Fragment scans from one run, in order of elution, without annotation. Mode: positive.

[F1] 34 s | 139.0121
{"Mz": [97.007,78.996,122.969,79.021,88.994,97.995,109.010,118.016,92.985,108.989,99.001], "rel_int": [1000,297,185,162,77,67,67,64,47,47,46]}

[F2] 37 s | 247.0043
{"Mz": [159.007,187.001,143.011,186.928,143.983,168.991,140.995,125.002,168.918,171.904,125.972,153.894,97.006,90.900,189.913,171.977,108.914,78.997], "rel_int": [1000,727,389,341,334,277,180,179,156,150,106,90,82,70,59,55,52,49]}

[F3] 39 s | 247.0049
{"Mz": [159.007,187.001,143.982,143.012,168.990,186.929,171.905,140.995,168.916,124.998,108.913,141.015,127.989,189.916,153.896,99.002,144.984,125.970], "rel_int": [1000,522,422,389,337,269,266,197,144,105,104,94,61,58,58,57,53,48]}

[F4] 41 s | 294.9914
{"Mz": [234.987,174.984,156.977,105.045,236.984,176.982,216.975,138.961,234.949,179.004,216.948,231.008,141.948,172.944,196.924], "rel_int": [1000,799,312,161,142,135,126,121,118,64,63,50,47,46,44]}

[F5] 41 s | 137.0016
{"Mz": [95.008,95.998,86.992,104.014,86.001,77.987,116.005,99.007,76.998,88.025,99.113], "rel_int": [1000,754,747,399,392,267,162,62,59,46,43]}

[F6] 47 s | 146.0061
{"Mz": [104.015,134.920,86.992,95.008,116.005,77.985,86.004,70.947,95.999,125.013,89.973,90.946,121.917,103.985,118.945,123.992,135.924,76.985], "rel_int": [1000,510,478,470,434,377,335,333,218,217,210,182,176,173,155,152,151,147]}

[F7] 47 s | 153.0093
{"Mz": [97.007,140.980,118.015,101.014,78.996,141.015,110.020,139.000,122.968,88.992,109.010,108.990,104.997,123.005,106.974,120.987,79.020,117.000], "rel_int": [1000,310,213,210,203,165,150,147,132,125,111,95,83,71,64,62,54,51]}

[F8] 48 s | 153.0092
{"Mz": [97.007,140.979,78.995,141.018,101.014,123.007,118.015,110.020,109.011,104.994,141.985,122.967,90.980,127.003,120.026,150.964,132.013,96.982], "rel_int": [1000,422,418,396,355,351,277,251,199,192,166,93,92,85,74,72,72,61]}

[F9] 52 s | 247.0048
{"Mz": [159.006,187.001,186.928,143.010,168.917,171.905,140.996,168.994,143.984,153.895,189.915,90.902,97.010,171.978,125.004,153.969,99.003,190.913], "rel_int": [1000,678,480,405,360,333,270,202,176,160,108,94,82,71,70,65,58,51]}

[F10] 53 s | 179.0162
{"Mz": [101.003,159.007,142.976,140.010,174.986,157.011,143.984,160.008,134.955,97.011,119.013,149.002,110.008,160.987,120.953,87.998,124.983], "rel_int": [1000,901,436,362,182,102,99,76,76,71,69,63,62,61,59,58,44]}

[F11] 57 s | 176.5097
{"Mz": [95.009,104.014,86.003,116.005,125.010,146.007,96.002,86.993,76.997,107.001,105.013,137.002], "rel_int": [1000,517,447,365,173,172,148,88,65,63,45,42]}

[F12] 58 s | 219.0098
{"Mz": [159.007,143.984,140.997,158.957,143.930,122.985,125.966,89.002,96.998,122.949], "rel_int": [1000,366,169,102,79,56,52,45,45,42]}

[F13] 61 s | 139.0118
{"Mz": [97.007,78.997,79.019,122.968,88.990,118.014,110.005], "rel_int": [1000,278,91,86,70,54,42]}

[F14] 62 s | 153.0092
{"Mz": [97.007,78.997,101.014,123.008,140.977,141.015,110.021,104.997,141.987,108.989,132.015,106.973,109.011,90.979,118.005,127.000,139.000,88.991], "rel_int": [1000,365,266,233,229,188,168,138,128,124,107,103,99,94,57,53,49,45]}

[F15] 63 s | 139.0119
{"Mz": [97.007,78.995,118.017,88.990,79.019,122.970,123.976,97.998,90.982,113.006,90.999,100.916,104.942], "rel_int": [1000,283,163,129,120,118,108,92,90,57,57,44,42]}

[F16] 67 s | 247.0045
{"Mz": [159.007,187.001,143.012,171.902,153.895,186.927,140.997,168.991,168.918,143.983,125.001,189.914,144.008,97.006,157.001,99.003,161.996,90.903], "rel_int": [1000,902,541,452,403,397,304,247,195,190,160,98,64,63,59,56,53,53]}

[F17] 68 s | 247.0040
{"Mz": [159.007,187.001,186.928,143.982,143.012,125.002,171.904,153.893,168.992,189.914,140.996,168.917,125.972,97.007,90.903,176.974,142.976,126.925], "rel_int": [1000,695,416,347,326,279,219,210,206,132,125,117,100,66,64,53,51,50]}

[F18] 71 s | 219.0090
{"Mz": [159.007,140.996,143.983,157.011,125.972,152.967,78.993,219.008,142.899,81.037,201.005], "rel_int": [1000,236,204,105,82,77,72,63,63,46,44]}

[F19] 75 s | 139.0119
{"Mz": [97.007,78.997,123.979,104.958,118.014,88.992,108.989,96.001,106.973,79.984,125.949], "rel_int": [1000,478,116,96,92,79,75,68,64,60,58]}

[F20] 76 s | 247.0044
{"Mz": [159.007,187.001,143.010,186.928,171.904,168.991,168.918,143.983,125.000,97.006,157.011,204.939,140.996,90.904,108.912,189.914,147.951,173.899], "rel_int": [1000,883,604,582,569,467,354,291,147,133,118,109,106,105,91,86,74,71]}

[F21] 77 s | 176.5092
{"Mz": [95.009,104.014,116.005,86.003,125.011,146.007,96.000,86.994,76.998,107.000,117.000,118.000], "rel_int": [1000,505,385,287,183,165,160,113,75,56,54,42]}

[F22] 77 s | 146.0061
{"Mz": [95.008,95.998,86.992,108.958,77.988,104.011,90.949,72.938,109.963,85.998,125.012,116.907,76.997,136.925,118.971,134.881,116.993,117.999], "rel_int": [1000,540,436,395,261,246,203,167,145,138,124,121,88,82,80,75,72,71]}

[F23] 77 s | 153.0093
{"Mz": [97.006,123.008,110.019,141.015,140.979,78.994,104.995,101.013,118.017,90.980,141.985,108.992,138.999,122.972,123.980,115.016,79.022,105.969], "rel_int": [1000,215,193,188,177,173,123,111,108,106,95,91,82,74,52,46,44,43]}

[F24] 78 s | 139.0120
{"Mz": [97.007,78.995,88.991,100.995,108.989,123.979,104.958,118.015,109.990,106.011,97.994,99.000,79.020,100.005,119.012], "rel_int": [1000,166,158,135,91,67,57,53,50,48,47,47,46,41,40]}

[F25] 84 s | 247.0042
{"Mz": [159.007,143.012,187.001,186.928,168.993,171.903,143.982,153.895,124.999,90.904,140.995,168.915,189.913,173.906,204.940,78.994,108.916,160.015], "rel_int": [1000,632,612,544,458,375,360,340,275,215,200,198,93,88,86,84,83,64]}

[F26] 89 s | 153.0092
{"Mz": [97.006,140.982,141.015,78.996,104.995,101.013,127.001,123.006,108.990,141.987,110.018,100.006,79.020,139.002,109.009,96.868,76.963,90.983], "rel_int": [1000,357,228,223,214,136,122,115,104,102,101,88,75,73,62,55,45,42]}

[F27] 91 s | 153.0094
{"Mz": [97.007,140.979,78.996,141.016,110.018,104.995,101.014,132.014,109.011,118.015,123.007,90.977,132.953,141.988,74.931,108.969,88.991,138.997], "rel_int": [1000,276,261,238,229,202,184,120,116,115,99,78,62,59,57,52,45,41]}

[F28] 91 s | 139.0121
{"Mz": [97.008,78.996,118.017,104.958,104.012,79.023,115.017,97.994,90.978,122.967,120.990,109.006,106.012,123.971,88.993,100.995,70.965,95.996], "rel_int": [1000,353,226,133,107,101,93,89,85,82,78,69,67,55,54,44,42,42]}

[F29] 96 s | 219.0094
{"Mz": [159.007,143.982,140.995,99.005,219.012,79.019,97.006,143.933,138.996,158.951,145.967,160.010,125.973,142.974,122.980], "rel_int": [1000,339,205,194,165,77,71,63,58,55,51,47,44,42,41]}

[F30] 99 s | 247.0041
{"Mz": [159.007,143.011,187.002,186.928,171.904,168.918,140.996,153.893,143.983,168.990,189.918,125.001,108.914,109.981,117.918,90.902,157.009,173.910], "rel_int": [1000,702,667,361,332,329,266,236,221,189,189,179,155,80,67,64,61,50]}

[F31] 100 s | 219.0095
{"Mz": [159.006,143.982,140.998,158.954,219.013,134.956,160.020,142.975,97.005,78.996,99.006], "rel_int": [1000,396,194,117,111,65,59,50,46,44,40]}

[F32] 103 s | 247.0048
{"Mz": [159.007,187.000,143.013,186.928,171.904,153.895,168.989,168.918,140.995,143.982,99.002,125.001,189.914,157.012,90.902,125.978,108.914,97.008], "rel_int": [1000,674,562,539,538,330,314,265,246,215,141,127,123,112,104,79,70,64]}

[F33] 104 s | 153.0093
{"Mz": [97.006,140.981,101.015,118.015,78.996,123.009,141.015,104.993,108.993,104.959,138.999,115.018,124.987,132.016,74.931,110.019,107.016,141.987], "rel_int": [1000,323,303,292,252,210,203,193,158,148,132,128,106,97,89,87,78,72]}

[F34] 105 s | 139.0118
{"Mz": [97.007,78.997,122.968,108.991,109.012,99.003,105.973,134.012,104.958,88.992,117.014], "rel_int": [1000,170,81,70,63,60,54,53,49,49,46]}

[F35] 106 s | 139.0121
{"Mz": [97.008,78.995,122.969,118.016,79.013,109.008,88.990,123.974,125.953,96.000,104.008,86.007,104.957,74.014,77.986,124.973,120.987], "rel_int": [1000,360,166,139,107,99,95,91,90,89,83,71,59,54,52,44,42]}

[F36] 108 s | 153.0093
{"Mz": [97.007,101.014,141.016,140.979,78.996,108.989,90.978,109.009,123.008,110.019,139.001,104.995,79.021,141.984,142.995,118.016,99.013,123.086], "rel_int": [1000,352,330,321,314,231,175,171,170,153,145,128,124,99,69,66,61,52]}

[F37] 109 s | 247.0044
{"Mz": [159.007,186.927,187.003,171.903,143.982,168.990,189.915,143.012,90.903,153.893,168.918,125.001,140.995,108.914,127.990,160.009,204.937,97.009], "rel_int": [1000,758,660,647,426,390,372,364,357,315,259,238,209,192,130,109,98,95]}

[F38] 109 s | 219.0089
{"Mz": [159.007,143.981,97.007,158.954,140.995,122.987,90.944,125.971,201.002,135.948,99.002,160.950,110.982,192.960,157.011,143.935,78.955,178.941], "rel_int": [1000,377,192,153,121,118,78,62,54,49,49,47,47,46,44,42,42,41]}

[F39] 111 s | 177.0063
{"Mz": [95.008,104.014,96.004,116.005,105.012,86.002,117.002,118.000,126.009,147.005,125.010,86.999,108.991,91.055,87.998,146.006,76.997,97.005], "rel_int": [1000,709,354,239,216,197,143,139,134,128,117,107,80,77,75,72,69,61]}

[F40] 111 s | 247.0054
{"Mz": [186.926,159.005,187.000,171.902,143.011,168.919,168.991,153.891,143.984,125.000,140.998,189.912,90.902,78.997,157.012,118.906,92.899,105.068], "rel_int": [1000,896,648,613,571,448,418,346,287,285,165,147,131,122,120,85,70,70]}

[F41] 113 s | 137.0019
{"Mz": [95.008,86.992,95.998,86.002,104.013,77.986,97.004,116.007,125.012,74.976,90.005,105.000,76.997,109.012,88.001], "rel_int": [1000,667,570,426,336,214,133,106,92,80,64,61,46,46,44]}

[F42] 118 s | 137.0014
{"Mz": [86.993,95.008,95.999,104.013,116.004,86.002,77.987,97.007,99.003,76.996,87.993,78.994,90.020], "rel_int": [1000,719,363,350,293,209,179,91,71,68,56,43,41]}

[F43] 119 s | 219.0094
{"Mz": [159.006,143.984,140.995,219.008,158.956,110.985,144.968,159.970,145.985,157.984,125.969,122.979,152.967,146.054,150.956,80.985,109.101,179.016], "rel_int": [1000,283,181,120,90,74,69,66,62,60,58,53,49,47,46,45,41,41]}

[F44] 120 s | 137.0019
{"Mz": [86.992,95.998,95.009,104.013,86.002,77.987,116.003,125.012,87.997,76.999,95.051,96.021,87.021,89.994], "rel_int": [1000,882,624,419,198,153,148,129,89,71,57,49,47,44]}

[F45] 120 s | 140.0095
{"Mz": [99.003,97.008,124.965,88.992,101.994,117.010,110.006,89.993,122.980,109.963,118.018,92.980,125.970,92.862,90.991,80.991,115.020,104.957], "rel_int": [1000,890,759,362,212,180,143,142,141,122,120,113,111,103,101,82,76,75]}

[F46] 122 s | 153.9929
{"Mz": [97.008,78.996,90.949,122.972,150.950,100.944,150.970,133.010,138.954,132.940,110.984,110.012,72.936,141.014,114.987,104.994,105.997,123.971], "rel_int": [1000,347,284,241,205,182,181,155,141,140,139,138,135,134,126,122,117,115]}

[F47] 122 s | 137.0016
{"Mz": [86.993,95.008,86.003,95.997,77.986,116.004,104.014,87.997,120.960,125.011,116.992,128.998,99.006,78.976,105.017,96.995], "rel_int": [1000,876,497,478,386,333,296,226,91,57,55,51,50,48,47,42]}

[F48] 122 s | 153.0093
{"Mz": [97.006,78.997,110.019,123.014,141.016,104.995,109.011,139.002,140.979,141.988,142.999,79.020,118.018,124.985,90.964,125.957,88.966,94.974], "rel_int": [1000,439,398,321,284,248,195,172,169,165,150,147,92,76,68,67,62,62]}

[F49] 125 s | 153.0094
{"Mz": [97.007,78.996,123.006,104.994,140.982,141.986,141.015,79.019,118.015,139.002,108.987,109.013,101.016,88.993,110.017,123.974,104.959,127.002], "rel_int": [1000,496,329,313,311,281,224,183,179,171,168,149,111,101,97,95,72,71]}

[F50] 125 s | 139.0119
{"Mz": [97.007,104.960,78.998,95.006,122.970,96.004,125.965,90.984,76.963,79.982,79.021,103.976,87.998], "rel_int": [1000,144,139,102,88,78,63,52,48,46,45,44,41]}

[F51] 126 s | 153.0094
{"Mz": [97.007,140.979,78.996,141.987,101.013,123.008,88.988,118.016,109.010,141.013,104.995,132.014,122.967,110.018,90.981,116.990,92.008], "rel_int": [1000,245,187,167,153,138,97,94,92,90,71,68,65,61,55,43,41]}

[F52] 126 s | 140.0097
{"Mz": [97.006,99.001,124.966,79.020,78.986,122.968,98.979,88.988,108.967,106.940], "rel_int": [1000,357,262,240,175,170,129,114,94,81]}

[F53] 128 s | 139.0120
{"Mz": [97.006,78.996,122.968,97.982,95.999,108.995,127.965,106.010,79.020,86.992], "rel_int": [1000,494,141,73,61,60,55,54,48,43]}

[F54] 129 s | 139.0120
{"Mz": [97.008,78.996,79.021,122.969,109.011,105.043,132.966,80.994,90.980,105.966,123.983,120.936], "rel_int": [1000,554,368,230,205,77,71,65,53,48,45,43]}

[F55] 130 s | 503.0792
{"Mz": [503.078,79.020,341.026,347.106,85.027,319.107,145.049,163.057,340.015,127.039,237.028,317.071,285.127,185.041,342.037,91.042,195.006,146.050], "rel_int": [1000,209,136,121,113,103,101,99,67,59,53,44,43,40,38,33,29,26]}

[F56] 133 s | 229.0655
{"Mz": [98.975,194.999,176.990,116.985,134.995,213.008,190.060,153.936,84.964,153.009,79.021,158.996,186.928,110.977,150.951,152.978], "rel_int": [1000,898,814,599,316,171,92,78,68,60,59,58,58,55,55,43]}

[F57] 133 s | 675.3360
{"Mz": [413.213,282.124,319.104,414.230,223.052,237.027,412.210,192.065,188.999,175.072,396.077,261.033,195.018,158.986,219.018,319.038,395.090,411.207], "rel_int": [1000,745,468,443,262,256,227,216,195,189,187,186,184,178,171,170,168,162]}

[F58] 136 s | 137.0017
{"Mz": [95.008,86.992,95.997,104.014,86.002,77.986,76.999,97.003,125.010,116.003,104.999,95.104,87.929,102.951,98.999], "rel_int": [1000,992,522,505,403,341,154,141,115,94,64,55,52,51,44]}

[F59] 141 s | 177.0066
{"Mz": [95.009,104.013,86.002,96.005,116.006,125.010,117.003,86.992,105.012,108.994,126.008,97.004,118.000,147.004,77.987,146.009,87.999,76.997], "rel_int": [1000,385,323,219,197,138,132,114,101,96,89,70,62,62,61,59,49,40]}

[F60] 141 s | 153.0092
{"Mz": [97.007,78.997,140.978,141.015,122.968,79.021,101.013,110.018,104.993,123.008,108.988,109.008,141.988,118.013,142.996,132.016,88.993,92.005], "rel_int": [1000,345,283,215,186,175,164,147,128,121,110,95,78,76,74,72,67,61]}

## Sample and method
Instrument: Maxis II HD Bruker q-TOF
Preparation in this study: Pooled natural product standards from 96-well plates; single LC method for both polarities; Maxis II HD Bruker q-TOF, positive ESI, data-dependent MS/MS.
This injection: run type: standard
Study: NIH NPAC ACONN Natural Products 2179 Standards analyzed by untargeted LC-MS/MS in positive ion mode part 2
